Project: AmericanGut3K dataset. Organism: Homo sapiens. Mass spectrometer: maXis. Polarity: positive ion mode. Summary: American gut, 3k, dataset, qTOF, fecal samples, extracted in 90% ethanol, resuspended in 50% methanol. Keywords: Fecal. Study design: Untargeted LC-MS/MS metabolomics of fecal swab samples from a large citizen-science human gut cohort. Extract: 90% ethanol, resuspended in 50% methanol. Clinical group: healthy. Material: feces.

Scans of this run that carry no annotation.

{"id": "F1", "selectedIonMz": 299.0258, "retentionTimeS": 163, "ms2": [[299.0236, 100.0], [184.0036, 62.1], [116.0269, 36.8], [120.0441, 22.4], [257.0677, 17.3], [148.0482, 16.6], [239.0567, 10.9], [276.0748, 9.3], [148.1004, 8.4], [149.0536, 8.4], [210.0851, 8.0], [147.0884, 7.5], [193.0262, 7.3], [178.0622, 7.1]]}

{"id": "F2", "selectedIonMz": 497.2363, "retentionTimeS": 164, "ms2": [[497.2355, 100.0], [495.2402, 29.8]]}

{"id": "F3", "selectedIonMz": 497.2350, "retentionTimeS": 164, "ms2": [[495.2413, 100.0], [497.2364, 33.5], [437.2363, 10.1]]}

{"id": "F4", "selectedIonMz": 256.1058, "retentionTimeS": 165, "ms2": [[256.1048, 100.0], [161.0620, 36.6], [183.0785, 29.4], [205.0919, 16.2], [181.0589, 11.2], [174.0710, 10.7], [139.0510, 9.9], [127.0368, 9.6], [218.0979, 8.8], [119.0671, 8.1], [216.0605, 7.7], [235.0845, 7.7], [152.0633, 7.5], [182.0535, 6.8]]}

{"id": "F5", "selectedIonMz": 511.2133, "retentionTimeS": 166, "ms2": [[509.2196, 100.0], [511.2108, 36.6], [451.2144, 7.0]]}

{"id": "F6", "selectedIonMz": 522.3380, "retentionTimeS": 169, "ms2": [[503.3066, 100.0], [520.3329, 92.6], [133.0850, 45.8], [89.0595, 44.5], [177.1111, 21.4], [504.3094, 20.7], [221.1380, 6.6], [505.3146, 5.0], [522.3351, 4.7], [265.1631, 4.6]]}

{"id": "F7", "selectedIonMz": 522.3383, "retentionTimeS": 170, "ms2": [[503.3055, 100.0], [520.3323, 91.0], [133.0852, 46.8], [89.0595, 42.8], [504.3100, 21.2], [177.1111, 19.9], [221.1378, 8.2], [522.3381, 5.5], [505.3125, 5.0]]}

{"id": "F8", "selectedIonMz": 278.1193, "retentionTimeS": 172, "ms2": [[278.1194, 100.0], [181.0620, 22.3], [227.0998, 22.3], [161.0648, 18.7], [146.0388, 15.1], [207.0546, 15.1], [183.0780, 14.9], [139.0522, 14.6], [203.0710, 13.8], [233.0705, 11.5], [102.0945, 10.0], [152.0646, 9.5], [159.0510, 9.2], [168.0631, 9.2]]}

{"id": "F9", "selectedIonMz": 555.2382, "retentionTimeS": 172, "ms2": [[553.2478, 100.0], [555.2435, 71.3], [495.2449, 17.7], [437.2326, 9.5], [496.2364, 7.4], [207.0516, 5.0], [277.8689, 4.3]]}

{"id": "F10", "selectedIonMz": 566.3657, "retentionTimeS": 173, "ms2": [[564.3587, 100.0], [547.3325, 61.4], [133.0853, 32.6], [89.0595, 30.0], [548.3350, 16.2], [177.1116, 13.5], [566.3640, 6.8], [549.3369, 4.2], [221.1375, 4.1]]}

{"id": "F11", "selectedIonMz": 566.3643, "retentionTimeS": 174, "ms2": [[564.3587, 100.0], [547.3323, 65.4], [133.0852, 38.3], [89.0595, 37.1], [548.3358, 16.6], [177.1111, 15.4], [566.3649, 5.9], [549.3374, 4.3], [221.1368, 4.1]]}

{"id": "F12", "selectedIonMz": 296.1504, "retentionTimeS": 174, "ms2": [[296.1508, 100.0], [294.1386, 27.7], [208.0525, 13.0], [253.0846, 13.0], [79.0575, 10.3], [294.2264, 10.3], [189.0498, 9.6], [211.0466, 9.3], [137.1327, 9.1], [133.0875, 7.8], [272.1354, 7.8], [207.0540, 6.4], [241.1146, 6.1], [163.0239, 5.4]]}

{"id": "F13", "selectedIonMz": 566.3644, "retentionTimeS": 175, "ms2": [[564.3585, 100.0], [547.3314, 66.3], [133.0853, 31.6], [89.0594, 28.9], [548.3365, 16.1], [177.1118, 12.5], [566.3647, 5.7], [221.1371, 5.6], [549.3353, 4.0]]}

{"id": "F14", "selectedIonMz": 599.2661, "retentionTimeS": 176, "ms2": [[597.2736, 100.0], [599.2604, 59.1], [539.2781, 10.4], [401.8052, 7.7], [190.0464, 7.4], [501.9394, 7.4], [131.0734, 7.0], [326.8186, 7.0], [185.0958, 6.5], [517.1990, 6.3], [293.1459, 6.1], [555.2578, 6.1], [121.0654, 5.9], [254.0663, 5.9]]}

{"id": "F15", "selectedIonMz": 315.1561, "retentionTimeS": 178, "ms2": [[315.1562, 100.0], [207.0518, 5.7], [293.1412, 5.7], [251.0807, 5.3], [144.0759, 4.4], [277.0956, 3.9], [89.0583, 3.1], [133.0871, 3.0], [196.0836, 2.2], [296.1834, 2.1], [233.0692, 2.0], [307.1732, 1.8], [188.1005, 1.7], [189.0408, 1.5]]}

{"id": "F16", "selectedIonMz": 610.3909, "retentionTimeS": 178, "ms2": [[608.3854, 100.0], [591.3588, 42.7], [133.0855, 28.0], [89.0594, 25.1], [177.1118, 13.6], [592.3608, 12.7], [610.3914, 6.6]]}

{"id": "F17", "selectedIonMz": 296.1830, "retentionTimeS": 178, "ms2": [[89.0594, 100.0], [133.0848, 62.2], [124.0806, 26.4], [102.0674, 25.3], [80.0557, 19.0], [177.1084, 15.2], [221.1401, 12.7], [90.0615, 9.4], [199.1219, 7.6], [146.0931, 5.9], [83.0849, 4.6], [168.1054, 4.6]]}

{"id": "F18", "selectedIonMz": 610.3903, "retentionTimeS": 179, "ms2": [[608.3855, 100.0], [591.3585, 40.3], [89.0594, 25.6], [133.0853, 24.7], [592.3626, 11.7], [177.1119, 11.5], [610.3904, 7.9]]}

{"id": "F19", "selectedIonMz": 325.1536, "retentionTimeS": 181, "ms2": [[164.0693, 100.0], [325.1576, 80.3], [182.0791, 61.6], [323.1468, 17.0], [136.0766, 12.7], [137.0762, 12.7], [304.0525, 12.4], [298.9419, 11.9], [183.0869, 11.6], [160.0482, 9.2], [291.1424, 8.9], [165.0707, 8.6], [323.1859, 8.6], [277.0930, 8.4]]}

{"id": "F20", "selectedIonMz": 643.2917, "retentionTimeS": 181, "ms2": [[641.3011, 100.0], [643.2916, 81.2], [641.1248, 12.9], [294.0859, 12.3], [402.1329, 11.4], [256.0510, 11.1], [576.6147, 11.1], [602.0287, 11.1], [271.0221, 10.2], [424.4992, 10.2], [640.9927, 10.2], [525.2551, 9.9], [194.1099, 9.6], [583.2836, 9.6]]}

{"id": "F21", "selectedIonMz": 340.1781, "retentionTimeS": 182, "ms2": [[340.1781, 100.0], [338.1695, 6.8], [177.1107, 1.8], [89.0619, 1.7], [337.6722, 1.4], [337.1720, 1.1], [133.0839, 1.0], [232.0988, 0.7], [79.1147, 0.6], [318.0934, 0.6], [312.6971, 0.6], [173.0638, 0.6], [284.1742, 0.6], [174.0719, 0.6]]}

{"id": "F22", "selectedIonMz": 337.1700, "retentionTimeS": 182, "ms2": [[337.1694, 100.0], [89.0593, 19.8], [166.0877, 11.0], [315.1574, 9.8], [133.0848, 8.8], [144.0770, 7.9], [188.1050, 7.6], [207.0544, 7.5], [251.0804, 7.2], [329.1872, 6.6], [221.1381, 6.1], [210.1165, 6.0], [196.0859, 5.3], [240.1112, 4.6]]}

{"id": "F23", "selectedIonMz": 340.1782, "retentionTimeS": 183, "ms2": [[340.1781, 100.0], [89.0597, 2.8], [144.0786, 2.7], [166.0891, 2.4], [145.0974, 1.9], [87.0448, 1.9], [338.1764, 1.5], [329.6879, 1.3], [163.0364, 1.2], [208.0835, 1.2], [309.9010, 1.2], [227.1143, 1.1], [227.7649, 1.1], [337.1769, 1.1]]}

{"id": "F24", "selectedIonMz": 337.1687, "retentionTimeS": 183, "ms2": [[337.1690, 100.0], [133.0846, 18.4], [144.0793, 16.0], [315.1516, 9.4], [89.0584, 8.9], [188.1033, 8.9], [329.1849, 7.0], [166.0901, 6.4], [233.0670, 6.3], [177.1131, 6.1], [329.6833, 5.4], [207.0542, 4.8], [218.0966, 4.8], [251.0820, 4.7]]}

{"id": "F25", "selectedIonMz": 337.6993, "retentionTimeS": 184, "ms2": [[166.0900, 100.0], [188.1010, 90.8], [133.0845, 88.9], [144.0771, 55.6], [145.0159, 55.6], [218.1039, 52.8], [329.1862, 51.9], [103.0336, 48.1], [210.1193, 47.2], [177.1084, 41.7], [217.0982, 41.7], [221.1361, 39.8], [226.0695, 38.0], [219.1194, 37.1]]}

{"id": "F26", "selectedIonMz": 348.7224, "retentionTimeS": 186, "ms2": [[89.0599, 100.0], [133.0850, 63.6], [177.1101, 36.6], [221.1406, 22.1], [199.1257, 16.7], [166.0898, 14.9], [188.1016, 12.6], [80.0541, 8.5], [155.0991, 8.3], [144.0795, 8.2], [111.0717, 7.8], [124.0814, 7.2], [347.1820, 6.4], [340.7201, 6.0]]}

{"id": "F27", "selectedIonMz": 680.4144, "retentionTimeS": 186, "ms2": [[133.0849, 100.0], [89.0591, 65.8], [177.1109, 41.6], [680.4161, 37.7], [353.2195, 15.2], [265.1655, 13.5], [221.1432, 12.6], [131.0687, 10.9], [87.0451, 10.1], [485.2970, 7.7], [635.3896, 7.2], [175.0963, 6.8], [441.2713, 6.2], [327.1975, 5.1]]}

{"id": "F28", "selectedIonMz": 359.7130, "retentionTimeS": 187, "ms2": [[89.0593, 100.0], [166.0905, 65.8], [133.0848, 52.6], [188.1032, 42.7], [351.2006, 36.5], [210.1152, 35.3], [144.0750, 32.4], [337.1702, 29.5], [177.1113, 23.1], [207.0552, 14.8], [251.0779, 13.8], [232.1297, 11.9], [163.0282, 10.1], [233.0627, 9.6]]}

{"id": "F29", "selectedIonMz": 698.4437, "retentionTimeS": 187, "ms2": [[696.4374, 100.0], [679.4138, 31.2], [89.0592, 30.3], [133.0844, 21.0], [177.1125, 10.6], [680.4189, 9.4], [698.4379, 7.0]]}

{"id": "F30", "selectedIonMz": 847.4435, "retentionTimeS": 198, "ms2": [[847.4471, 100.0], [733.4391, 15.3], [696.6196, 11.9], [348.6768, 11.5], [423.0218, 11.5], [556.1507, 11.5], [251.1218, 11.2], [661.2003, 10.2], [297.8550, 9.8], [356.0225, 9.8], [554.1293, 9.8], [589.0945, 9.8], [716.9875, 9.8], [173.1272, 9.5]]}

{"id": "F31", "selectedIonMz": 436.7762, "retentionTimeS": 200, "ms2": [[133.0845, 100.0], [89.0583, 65.8], [177.1118, 60.3], [221.1379, 25.7], [166.0888, 21.4], [210.1225, 18.8], [232.1353, 15.4], [265.1631, 14.5], [428.2628, 14.5], [144.0776, 14.1], [283.1784, 13.0], [243.1556, 11.4], [103.0363, 10.7], [188.1015, 10.3]]}

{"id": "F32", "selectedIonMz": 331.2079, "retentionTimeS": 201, "ms2": [[331.2074, 100.0], [329.1958, 16.5], [298.1576, 11.5], [255.1041, 10.7], [329.1459, 9.6], [329.2225, 8.3], [286.9576, 7.7], [271.0613, 6.4], [313.1737, 6.0], [184.1111, 5.8], [273.1243, 5.8], [149.0582, 5.1], [181.0885, 5.1], [171.0074, 4.9]]}

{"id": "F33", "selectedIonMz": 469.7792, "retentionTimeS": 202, "ms2": [[461.2637, 100.0], [133.0855, 96.3], [89.0594, 88.1], [166.0886, 51.4], [177.1104, 50.1], [210.1165, 42.2], [276.1617, 41.6], [232.1310, 40.4], [254.1394, 36.7], [144.0779, 26.3], [188.1020, 24.8], [298.1619, 22.6], [451.2849, 22.0], [243.1526, 21.1]]}

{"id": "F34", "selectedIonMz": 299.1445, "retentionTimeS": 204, "ms2": [[299.1466, 100.0], [226.0931, 9.0], [265.1397, 8.5], [283.1064, 7.3], [215.9668, 6.6], [224.0211, 6.2], [196.9486, 6.0], [210.0888, 6.0], [295.0882, 6.0], [215.0939, 5.8], [89.0582, 5.1], [216.9126, 5.1], [270.1696, 5.1], [276.0814, 4.9]]}

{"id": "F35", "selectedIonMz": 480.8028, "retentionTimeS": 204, "ms2": [[177.1129, 100.0], [89.0582, 87.0], [133.0856, 85.7], [479.2499, 53.7], [221.1361, 40.6], [232.1293, 31.0], [166.0886, 21.4], [472.7924, 21.4], [265.1629, 21.1], [144.0767, 20.5], [188.1007, 19.8], [472.2970, 19.4], [155.0958, 18.5], [210.1138, 14.6]]}

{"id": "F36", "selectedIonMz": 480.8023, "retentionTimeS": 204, "ms2": [[133.0854, 100.0], [89.0597, 75.1], [177.1100, 56.1], [166.0902, 46.7], [479.2466, 40.1], [188.1022, 34.9], [221.1390, 34.5], [265.1635, 24.6], [199.1260, 19.8], [243.1528, 18.3], [254.1403, 15.4], [210.1180, 14.3], [144.0746, 12.7], [232.1319, 12.4]]}

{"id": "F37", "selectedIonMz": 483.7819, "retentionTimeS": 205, "ms2": [[133.0846, 100.0], [89.0591, 84.4], [177.1120, 53.3], [166.0904, 31.7], [144.0784, 21.2], [210.1121, 20.3], [199.1278, 20.1], [188.1028, 17.8], [155.0952, 15.6], [232.1206, 14.3], [124.0816, 13.3], [265.1681, 12.4], [122.0600, 10.4], [163.0307, 8.9]]}

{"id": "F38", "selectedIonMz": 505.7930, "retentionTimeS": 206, "ms2": [[89.0594, 100.0], [133.0850, 75.1], [166.0906, 38.0], [177.1104, 32.2], [144.0780, 31.0], [188.1052, 14.5], [210.1151, 12.9], [243.1486, 10.3], [232.1279, 10.2], [276.1537, 10.2], [254.1421, 8.6], [221.1397, 8.4], [283.1751, 7.3], [287.1802, 6.8]]}

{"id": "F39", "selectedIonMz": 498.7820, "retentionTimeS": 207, "ms2": [[89.0620, 100.0], [243.1579, 77.5], [177.1152, 75.3], [146.0949, 66.3], [87.0439, 62.9], [193.0475, 55.1], [133.0830, 54.0], [497.1858, 49.4], [365.1592, 46.1], [195.0881, 44.9], [232.1305, 44.9], [424.1853, 43.8], [194.0789, 42.7], [103.0271, 39.3]]}

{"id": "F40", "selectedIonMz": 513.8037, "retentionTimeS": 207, "ms2": [[505.2906, 100.0], [133.0847, 94.2], [89.0604, 87.1], [177.1093, 54.3], [513.8079, 50.6], [232.1331, 49.1], [502.8192, 37.9], [254.1390, 37.4], [505.7803, 27.0], [166.0902, 26.7], [188.1026, 24.7], [144.0730, 21.3], [175.0944, 21.0], [210.1253, 20.4]]}

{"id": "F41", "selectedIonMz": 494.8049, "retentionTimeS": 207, "ms2": [[133.0827, 100.0], [89.0599, 94.9], [155.0967, 35.7], [177.1139, 32.2], [221.1396, 31.1], [80.0545, 26.5], [199.1272, 24.0], [243.1481, 22.4], [87.0414, 17.9], [102.0673, 17.3], [124.0782, 15.3], [146.0906, 12.2], [168.1051, 12.2], [265.1669, 11.0]]}

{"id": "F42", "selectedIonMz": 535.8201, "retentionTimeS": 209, "ms2": [[133.0853, 100.0], [89.0583, 63.4], [177.1128, 56.3], [527.3090, 45.8], [254.1458, 37.1], [188.1033, 29.5], [524.8246, 28.7], [527.8057, 28.2], [535.8260, 26.8], [166.0882, 23.6], [232.1313, 22.5], [146.0944, 19.2], [210.0894, 18.2], [276.1579, 18.2]]}

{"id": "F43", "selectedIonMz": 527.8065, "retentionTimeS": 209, "ms2": [[89.0596, 100.0], [133.0857, 97.6], [166.0871, 37.2], [177.1131, 32.5], [210.1160, 24.5], [188.0996, 20.0], [124.0804, 16.5], [144.0774, 15.4], [90.0646, 12.7], [525.3363, 12.0], [155.0996, 11.4], [232.1258, 11.4], [111.0792, 11.1], [254.1504, 11.1]]}

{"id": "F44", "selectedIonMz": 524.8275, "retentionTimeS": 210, "ms2": [[89.0592, 100.0], [133.0842, 79.0], [177.1119, 55.3], [221.1361, 23.9], [523.2779, 21.0], [522.2484, 20.5], [265.1636, 17.6], [507.2136, 16.1], [166.0901, 14.7], [103.0367, 13.5], [90.0624, 13.0], [118.0640, 11.8], [287.1705, 11.8], [517.9292, 11.2]]}

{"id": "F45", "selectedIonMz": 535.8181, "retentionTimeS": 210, "ms2": [[89.0595, 100.0], [527.2986, 71.5], [133.0837, 63.4], [221.1358, 47.9], [177.1149, 40.3], [232.1245, 40.3], [166.0919, 36.0], [155.0950, 32.3], [188.1095, 31.2], [524.8201, 31.2], [210.1122, 28.0], [175.0940, 24.7], [505.7564, 23.1], [238.0665, 22.6]]}

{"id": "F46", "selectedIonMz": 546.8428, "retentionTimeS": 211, "ms2": [[89.0583, 100.0], [177.1116, 65.9], [133.0888, 56.5], [545.2840, 42.5], [166.0860, 37.7], [188.1013, 32.8], [144.0780, 29.5], [221.1396, 28.0], [232.1261, 26.0], [243.1536, 20.1], [276.1601, 18.6], [90.0632, 14.5], [87.0483, 13.7], [298.1491, 12.7]]}

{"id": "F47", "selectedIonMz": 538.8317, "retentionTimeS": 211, "ms2": [[133.0856, 100.0], [177.1111, 98.8], [89.0598, 76.4], [199.1267, 45.3], [221.1375, 29.4], [243.1513, 24.8], [102.0691, 23.1], [134.0866, 16.5], [124.0804, 16.1], [166.0880, 15.6], [353.2163, 14.8], [179.1239, 14.6], [155.0986, 13.9], [515.8458, 12.9]]}

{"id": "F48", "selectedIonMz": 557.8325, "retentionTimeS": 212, "ms2": [[557.8346, 100.0], [133.0850, 66.3], [549.3184, 62.9], [89.0585, 48.9], [546.8505, 40.4], [188.1033, 37.3], [254.1470, 32.5], [298.1661, 24.8], [177.1150, 22.6], [547.3388, 20.5], [549.8268, 20.3], [166.0899, 17.6], [556.3018, 16.8], [550.3265, 14.7]]}

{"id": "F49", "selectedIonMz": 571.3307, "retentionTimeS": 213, "ms2": [[133.0855, 100.0], [89.0584, 78.0], [177.1107, 65.8], [166.0896, 47.6], [221.1374, 38.3], [188.1048, 35.8], [210.1167, 33.5], [243.1447, 31.0], [87.0433, 24.6], [232.1275, 23.3], [339.1652, 16.6], [567.2939, 15.0], [567.8104, 15.0], [327.1903, 14.1]]}

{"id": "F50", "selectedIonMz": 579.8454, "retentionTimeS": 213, "ms2": [[571.3298, 100.0], [133.0841, 54.9], [177.1118, 50.8], [577.3644, 47.3], [89.0589, 33.6], [276.1506, 27.9], [232.1262, 19.7], [144.0781, 19.4], [569.3527, 17.1], [254.1422, 16.2], [317.3099, 14.6], [542.1287, 14.6], [361.1260, 13.0], [298.1243, 12.1]]}

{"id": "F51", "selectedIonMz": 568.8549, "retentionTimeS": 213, "ms2": [[89.0599, 100.0], [567.2996, 80.1], [177.1111, 72.1], [133.0833, 53.1], [243.1524, 48.4], [221.1380, 40.4], [144.0765, 32.6], [210.1148, 31.4], [232.1295, 23.3], [568.8544, 22.0], [111.0704, 21.7], [188.1010, 20.2], [307.0818, 17.1], [90.0620, 16.8]]}

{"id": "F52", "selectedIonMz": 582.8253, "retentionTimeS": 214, "ms2": [[582.8262, 100.0], [133.0849, 26.9], [89.0589, 26.4], [177.1128, 22.3], [276.1521, 19.7], [580.3430, 19.7], [579.8441, 18.9], [571.3248, 17.2], [254.1409, 14.4], [571.8307, 14.1], [580.8401, 14.0], [221.1371, 9.5], [166.0892, 8.5], [232.1261, 8.5]]}

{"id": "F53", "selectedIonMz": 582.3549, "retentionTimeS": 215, "ms2": [[89.0591, 100.0], [177.1114, 99.3], [133.0838, 95.1], [199.1248, 41.4], [221.1382, 39.0], [155.0983, 32.6], [164.1026, 15.5], [146.0899, 11.6], [190.1201, 10.6], [222.1414, 10.4], [243.1548, 10.4], [287.1788, 10.4], [547.3358, 10.3], [102.0673, 9.8]]}

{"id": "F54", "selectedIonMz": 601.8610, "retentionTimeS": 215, "ms2": [[133.0868, 100.0], [177.1139, 57.8], [593.8480, 43.5], [89.0576, 39.2], [210.1124, 35.6], [232.1304, 31.6], [254.1478, 30.1], [591.3716, 23.7], [188.0996, 22.8], [594.3395, 22.2], [590.8719, 21.3], [117.0904, 18.8], [600.3091, 18.5], [600.2359, 18.2]]}

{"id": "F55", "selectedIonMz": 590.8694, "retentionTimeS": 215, "ms2": [[133.0846, 100.0], [589.3162, 86.5], [89.0585, 77.0], [177.1096, 70.6], [221.1357, 43.5], [295.6834, 24.2], [210.1134, 23.1], [582.3639, 23.1], [287.1773, 21.0], [230.1558, 20.2], [276.1561, 15.3], [131.0701, 15.0], [199.1233, 15.0], [177.0802, 14.1]]}

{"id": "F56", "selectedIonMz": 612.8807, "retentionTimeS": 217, "ms2": [[133.0858, 100.0], [177.1129, 44.3], [89.0608, 38.1], [611.3228, 34.7], [199.1259, 19.2], [188.0991, 16.9], [468.2530, 16.7], [166.0815, 10.7], [210.1196, 10.1], [612.8781, 9.8], [87.0437, 9.4], [265.1655, 8.9], [221.1478, 8.7], [601.3438, 8.5]]}

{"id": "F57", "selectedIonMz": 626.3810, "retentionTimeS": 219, "ms2": [[623.0295, 100.0], [624.0342, 29.9], [133.0840, 14.8], [177.1105, 12.1], [89.0590, 7.2], [245.9386, 4.9], [622.0212, 4.6], [624.3637, 4.3]]}

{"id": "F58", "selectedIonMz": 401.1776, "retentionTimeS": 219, "ms2": [[401.1750, 100.0], [119.0853, 18.8], [376.9986, 17.4], [195.0330, 12.6], [118.0785, 11.6], [123.0417, 11.6], [367.1326, 11.6], [311.0122, 10.2], [87.0457, 9.9], [115.9511, 9.9], [322.1103, 9.9], [380.0962, 9.9], [139.0405, 9.6], [291.9378, 9.6]]}

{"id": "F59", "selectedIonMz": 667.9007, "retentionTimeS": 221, "ms2": [[667.9034, 100.0], [665.4264, 65.8], [89.0599, 59.6], [133.0857, 58.2], [657.4069, 56.2], [102.0630, 41.1], [659.3766, 37.7], [460.7973, 31.5], [665.9293, 31.5], [657.9156, 28.8], [426.2079, 26.7], [473.9402, 26.0], [177.1141, 25.3], [661.7877, 25.3]]}

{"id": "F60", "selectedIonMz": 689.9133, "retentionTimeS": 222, "ms2": [[689.9086, 100.0], [687.4438, 67.0], [133.0851, 30.7], [177.1075, 28.5], [89.0586, 27.8], [687.9266, 24.8], [681.3831, 20.4], [667.0013, 19.6], [679.9357, 18.5], [681.9062, 16.3], [681.4170, 15.9], [639.8998, 15.6], [255.1273, 14.8], [394.2282, 14.8]]}

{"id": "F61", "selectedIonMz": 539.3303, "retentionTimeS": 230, "ms2": [[215.1286, 100.0], [523.3204, 32.3], [177.1145, 28.2], [133.0833, 26.4], [188.1041, 20.9], [89.0589, 17.0], [210.1186, 13.0], [347.2104, 12.6], [232.1319, 9.6], [453.1662, 7.9], [185.1185, 7.5], [276.1514, 7.3], [535.6532, 7.0], [259.1518, 6.8]]}

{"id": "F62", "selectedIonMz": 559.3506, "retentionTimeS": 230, "ms2": [[215.1267, 100.0], [541.3277, 21.1], [523.3137, 18.1], [216.1289, 15.7], [559.3532, 14.0], [303.1796, 9.3], [133.0859, 8.9], [259.1532, 8.8], [542.3202, 6.9], [347.2038, 4.9], [524.3195, 4.5]]}

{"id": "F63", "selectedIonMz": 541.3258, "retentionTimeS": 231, "ms2": [[215.1294, 100.0], [133.0880, 59.6], [523.3035, 42.4], [89.0575, 33.3], [216.1298, 32.3], [177.1119, 29.3], [199.1216, 22.2], [102.0680, 21.2], [524.3261, 19.5], [146.0921, 19.2], [87.0464, 17.8], [259.1554, 16.5], [188.1078, 16.2], [243.1267, 15.5]]}

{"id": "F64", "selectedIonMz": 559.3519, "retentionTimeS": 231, "ms2": [[215.1261, 100.0], [541.3177, 21.5], [523.3093, 20.0], [303.1764, 17.8], [557.6517, 16.6], [559.3522, 16.2], [524.3062, 15.1], [557.3251, 12.7], [259.1566, 12.2], [133.0869, 11.5], [542.3317, 11.3], [89.0599, 10.2], [216.1306, 9.8], [260.1556, 9.5]]}

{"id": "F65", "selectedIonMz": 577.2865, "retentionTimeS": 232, "ms2": [[519.2817, 100.0], [133.0849, 93.0], [364.2178, 78.9], [293.1223, 70.1], [146.0906, 66.7], [175.0948, 64.9], [493.5023, 61.4], [303.0151, 57.9], [216.1198, 56.1], [223.0262, 56.1], [558.8013, 56.1], [306.1508, 54.3], [103.0379, 52.6], [398.1409, 52.6]]}

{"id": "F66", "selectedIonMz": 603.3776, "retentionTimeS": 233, "ms2": [[215.1271, 100.0], [603.3806, 20.3], [585.3419, 14.2], [259.1523, 11.7], [303.1779, 11.0], [216.1285, 10.9], [133.0862, 7.1], [241.1434, 6.7], [567.3359, 6.3], [347.2100, 6.0], [125.0957, 4.9], [197.1163, 4.7], [89.0603, 4.4], [189.1069, 4.1]]}

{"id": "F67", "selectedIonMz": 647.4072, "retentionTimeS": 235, "ms2": [[215.1270, 100.0], [647.4028, 30.2], [259.1558, 20.0], [216.1323, 15.4], [629.3709, 15.0], [611.3628, 11.5], [89.0596, 9.5], [347.2097, 9.2], [630.3707, 5.4], [644.0048, 5.4], [115.0762, 4.9], [133.0850, 4.8], [239.1627, 4.5], [293.1908, 4.5]]}

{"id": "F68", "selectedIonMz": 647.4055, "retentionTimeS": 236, "ms2": [[215.1266, 100.0], [647.4035, 40.0], [629.3769, 26.7], [611.3628, 24.7], [216.1296, 19.4], [133.0845, 18.9], [303.1755, 18.9], [89.0595, 17.8], [630.3923, 16.4], [259.1504, 12.0], [373.2179, 11.9], [347.2041, 9.5], [567.3386, 9.2], [463.2365, 9.1]]}

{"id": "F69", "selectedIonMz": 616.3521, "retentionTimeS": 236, "ms2": [[540.0067, 100.0], [247.9267, 90.5], [245.9401, 81.5], [285.9491, 70.8], [478.0070, 69.0], [267.9435, 66.7], [287.9451, 61.3], [269.9397, 56.0], [274.9318, 54.8], [393.9644, 54.8], [311.9453, 50.6], [455.9943, 39.3], [558.0105, 38.7], [290.9224, 38.1]]}

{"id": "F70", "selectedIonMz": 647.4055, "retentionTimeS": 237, "ms2": [[215.1268, 100.0], [629.3726, 14.8], [216.1355, 13.6], [259.1531, 10.9], [644.0121, 8.6], [303.1815, 7.5], [89.0589, 6.3], [611.3658, 5.9], [623.0403, 5.6], [315.1647, 5.4], [117.0876, 5.2], [436.2755, 5.1], [599.4688, 5.1], [351.8434, 4.8]]}

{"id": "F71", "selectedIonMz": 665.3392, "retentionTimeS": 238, "ms2": [[665.3342, 100.0], [607.3302, 18.3], [99.9873, 13.1], [429.7290, 12.8], [484.9785, 12.2], [155.0130, 11.5], [375.8474, 11.5], [451.2391, 11.5], [458.2328, 11.5], [622.0278, 11.2], [250.1389, 10.9], [451.0028, 10.6], [468.8076, 10.6], [550.7944, 10.6]]}

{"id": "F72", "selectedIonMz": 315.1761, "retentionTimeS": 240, "ms2": [[315.1765, 100.0], [289.1546, 24.1], [243.1516, 23.0], [299.1250, 18.1], [109.0992, 16.4], [135.0842, 11.8], [138.1362, 9.5], [210.0631, 9.2], [257.1331, 9.2], [171.1221, 8.3], [195.0097, 8.3], [201.1452, 8.3], [183.0688, 8.0], [248.1099, 8.0]]}

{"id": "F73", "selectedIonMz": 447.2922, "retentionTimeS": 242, "ms2": [[447.2880, 100.0], [273.2165, 21.1], [428.3256, 17.8], [430.3360, 15.3], [445.2403, 11.0], [413.2225, 9.9], [185.1273, 9.5], [190.0167, 8.2], [85.0638, 7.7], [99.9814, 7.7], [357.1641, 7.5], [370.2810, 7.5], [89.0594, 7.3], [394.3164, 6.5]]}

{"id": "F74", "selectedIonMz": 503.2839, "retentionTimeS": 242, "ms2": [[503.2769, 100.0], [133.0841, 20.8], [345.1406, 18.3], [177.1051, 17.8], [500.3000, 12.5], [283.1748, 11.8], [84.0152, 11.0], [346.1537, 10.3], [155.0934, 9.0], [166.0756, 8.8], [193.1218, 8.8], [307.1711, 8.3], [496.2993, 8.3], [165.1197, 8.0]]}

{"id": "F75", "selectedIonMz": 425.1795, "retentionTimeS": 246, "ms2": [[425.1740, 100.0], [365.1558, 19.5], [177.1133, 11.7], [252.9485, 10.7], [97.0990, 10.1], [123.0744, 10.1], [207.0085, 10.1], [286.1570, 9.9], [301.1224, 9.9], [133.0872, 9.6], [317.0848, 9.6], [423.1650, 9.6], [366.1706, 9.3], [423.2760, 9.3]]}

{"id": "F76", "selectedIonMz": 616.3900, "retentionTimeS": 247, "ms2": [[229.1420, 100.0], [616.3943, 97.7], [245.9353, 94.3], [413.9704, 72.2], [243.9391, 65.9], [331.9558, 64.8], [182.9671, 54.5], [349.9614, 52.3], [246.9206, 49.4], [540.0060, 48.9], [289.9420, 47.2], [268.9257, 45.5], [274.9325, 44.9], [475.9962, 44.9]]}

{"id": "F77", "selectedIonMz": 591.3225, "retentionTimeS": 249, "ms2": [[591.3251, 100.0], [466.2331, 47.0], [299.1381, 20.8], [589.3090, 16.0], [467.2337, 12.6], [199.1327, 9.9], [334.1909, 6.8], [133.0842, 6.2], [229.1400, 4.5], [464.2202, 4.1], [465.2399, 4.0], [406.2173, 4.0], [346.1933, 3.8], [275.1129, 3.7]]}

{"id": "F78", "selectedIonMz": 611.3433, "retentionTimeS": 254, "ms2": [[293.1847, 100.0], [168.1013, 60.9], [611.3500, 54.1], [275.1742, 39.4], [590.3073, 31.2], [169.1033, 15.6], [168.1732, 15.0], [608.3100, 13.5], [609.3271, 13.5], [141.0705, 12.9], [591.3059, 12.1], [294.1779, 11.5], [598.7013, 11.2], [275.2033, 10.6]]}

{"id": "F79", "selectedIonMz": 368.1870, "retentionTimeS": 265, "ms2": [[368.1852, 100.0], [132.0148, 24.9], [308.1719, 17.5], [307.1485, 16.9], [225.1532, 15.4], [263.1678, 13.6], [192.0238, 11.6], [324.1921, 11.3], [320.9385, 10.7], [79.0527, 10.4], [328.7307, 9.5], [238.1475, 9.2], [267.0444, 9.2], [270.1089, 8.9]]}

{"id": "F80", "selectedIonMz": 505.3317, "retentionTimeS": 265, "ms2": [[505.3330, 100.0], [199.1557, 13.6], [313.2763, 12.5], [133.0850, 11.1], [183.1192, 11.1], [387.2237, 10.0], [109.1043, 9.2], [325.1926, 9.2], [465.8994, 8.6], [311.1591, 7.0], [441.1190, 7.0], [291.1632, 6.7], [366.0327, 6.7], [502.9616, 6.7]]}

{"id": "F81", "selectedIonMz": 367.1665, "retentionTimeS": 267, "ms2": [[307.1520, 100.0], [247.1296, 69.6], [365.2093, 59.8], [248.1349, 38.2], [132.0879, 37.2], [143.1111, 34.3], [320.0071, 34.3], [147.1104, 33.3], [143.0917, 32.3], [335.0127, 32.3], [134.0035, 31.4], [293.0895, 30.4], [281.0686, 28.4], [140.0701, 26.5]]}

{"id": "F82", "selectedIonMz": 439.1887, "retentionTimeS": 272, "ms2": [[379.1759, 100.0], [119.0867, 65.3], [129.0540, 39.8], [182.0356, 34.7], [223.9709, 33.7], [437.2368, 31.6], [228.1994, 29.6], [177.1290, 27.6], [259.1225, 27.6], [393.2322, 27.6], [127.0474, 26.5], [133.0909, 26.5], [270.2039, 26.5], [209.1012, 25.5]]}

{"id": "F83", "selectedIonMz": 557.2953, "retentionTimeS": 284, "ms2": [[557.2897, 100.0], [541.4026, 14.1], [251.1958, 8.9], [555.4114, 8.1], [543.5521, 7.6], [179.1016, 6.3], [183.0979, 6.3], [534.1846, 6.3], [169.1021, 5.7], [124.9393, 5.6], [189.1057, 5.6], [350.8753, 5.4], [101.0612, 5.2], [167.0377, 5.2]]}

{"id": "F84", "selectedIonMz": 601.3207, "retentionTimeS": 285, "ms2": [[601.3243, 100.0], [599.2756, 10.7], [413.2046, 8.1], [463.0900, 7.9], [469.2430, 6.6], [186.1335, 6.4], [244.9299, 5.6], [245.1617, 5.6], [93.0669, 5.5], [386.0027, 5.5], [192.8878, 5.3], [149.0900, 5.1], [178.0835, 4.9], [180.1239, 4.9]]}

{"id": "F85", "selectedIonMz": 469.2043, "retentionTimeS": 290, "ms2": [[469.2071, 100.0], [409.1896, 26.4], [467.2251, 21.3], [467.1773, 11.1], [105.0691, 8.9], [118.0555, 8.9], [149.1297, 8.9], [466.2170, 8.9], [410.1396, 8.4], [428.1061, 8.4], [221.0820, 8.1], [349.1490, 8.1], [352.1030, 8.1], [271.2441, 7.6]]}

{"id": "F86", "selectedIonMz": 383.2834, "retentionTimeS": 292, "ms2": [[171.1375, 100.0], [365.2528, 10.6], [172.1413, 9.2]]}

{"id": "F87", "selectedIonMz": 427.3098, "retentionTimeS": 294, "ms2": [[171.1372, 100.0], [409.2793, 14.6], [172.1408, 13.1]]}

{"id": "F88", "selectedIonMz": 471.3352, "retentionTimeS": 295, "ms2": [[171.1371, 100.0], [453.3051, 17.3], [172.1396, 9.4], [454.3079, 5.3], [133.0850, 4.8], [471.3355, 4.3]]}

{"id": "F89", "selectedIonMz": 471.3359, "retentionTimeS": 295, "ms2": [[171.1371, 100.0], [453.3056, 18.3], [172.1408, 11.1], [454.3079, 5.2], [133.0845, 4.6]]}

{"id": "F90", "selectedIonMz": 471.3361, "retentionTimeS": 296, "ms2": [[171.1370, 100.0], [453.3064, 19.7], [172.1391, 12.0], [133.0847, 4.3]]}

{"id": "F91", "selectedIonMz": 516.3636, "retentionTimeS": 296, "ms2": [[171.1373, 100.0], [514.3582, 24.7], [497.3322, 21.3], [172.1407, 11.5], [498.3367, 6.0], [89.0599, 5.1], [133.0858, 4.4]]}
